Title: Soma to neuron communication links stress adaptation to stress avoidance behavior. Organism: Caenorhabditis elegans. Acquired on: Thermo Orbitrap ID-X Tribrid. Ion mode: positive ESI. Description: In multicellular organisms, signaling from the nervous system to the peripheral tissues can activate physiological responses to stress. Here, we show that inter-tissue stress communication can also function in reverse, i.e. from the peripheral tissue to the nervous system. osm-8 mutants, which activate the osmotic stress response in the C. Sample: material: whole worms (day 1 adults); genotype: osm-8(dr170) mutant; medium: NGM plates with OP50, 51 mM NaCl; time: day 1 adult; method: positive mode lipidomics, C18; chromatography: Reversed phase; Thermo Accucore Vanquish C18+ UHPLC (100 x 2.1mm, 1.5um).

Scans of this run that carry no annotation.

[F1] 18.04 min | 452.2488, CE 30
mz 89.0594 intensity 61.96; mz 101.9340 intensity 37.23; mz 133.0861 intensity 100.00; mz 239.1504 intensity 46.75; mz 266.0098 intensity 35.03; mz 306.1510 intensity 35.23

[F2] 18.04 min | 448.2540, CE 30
mz 59.0603 intensity 10.28; mz 81.9403 intensity 10.16; mz 88.1118 intensity 100.00; mz 102.1277 intensity 12.40

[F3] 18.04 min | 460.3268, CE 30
mz 59.0603 intensity 60.89; mz 88.1122 intensity 100.00; mz 102.1278 intensity 46.63; mz 119.0855 intensity 87.01; mz 159.0652 intensity 99.61; mz 383.3158 intensity 61.67

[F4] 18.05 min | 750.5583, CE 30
mz 88.1119 intensity 100.00; mz 705.5092 intensity 9.69

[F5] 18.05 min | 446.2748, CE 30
mz 88.1118 intensity 100.00; mz 91.0634 intensity 14.92; mz 97.0652 intensity 19.98; mz 102.1277 intensity 26.00

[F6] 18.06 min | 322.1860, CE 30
mz 60.0054 intensity 94.04; mz 75.3542 intensity 97.41; mz 101.8947 intensity 92.72; mz 118.8533 intensity 92.04; mz 120.3207 intensity 100.00; mz 124.2851 intensity 98.73; mz 154.4680 intensity 100.00; mz 265.4203 intensity 99.80

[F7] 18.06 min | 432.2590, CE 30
mz 88.1119 intensity 100.00; mz 97.0634 intensity 12.56; mz 138.0573 intensity 12.32; mz 159.0652 intensity 15.42

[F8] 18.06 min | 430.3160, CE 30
mz 88.1120 intensity 100.00; mz 93.0610 intensity 23.66; mz 96.1095 intensity 20.63; mz 110.9351 intensity 22.01

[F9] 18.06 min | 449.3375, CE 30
mz 59.0603 intensity 100.00; mz 68.0836 intensity 16.04; mz 88.1122 intensity 52.29; mz 264.7701 intensity 14.97

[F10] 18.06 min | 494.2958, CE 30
mz 102.1275 intensity 100.00; mz 117.9081 intensity 54.69; mz 120.8327 intensity 77.73; mz 422.4413 intensity 64.06

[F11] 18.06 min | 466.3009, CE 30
mz 52.3449 intensity 75.78; mz 68.2609 intensity 79.69; mz 88.1120 intensity 100.00; mz 98.5072 intensity 75.54; mz 110.0369 intensity 75.93; mz 130.4943 intensity 77.34; mz 374.2445 intensity 94.04

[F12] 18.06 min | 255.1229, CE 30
mz 67.2408 intensity 81.79; mz 98.7776 intensity 82.13; mz 111.3638 intensity 88.04; mz 167.7434 intensity 100.00; mz 216.2406 intensity 93.60
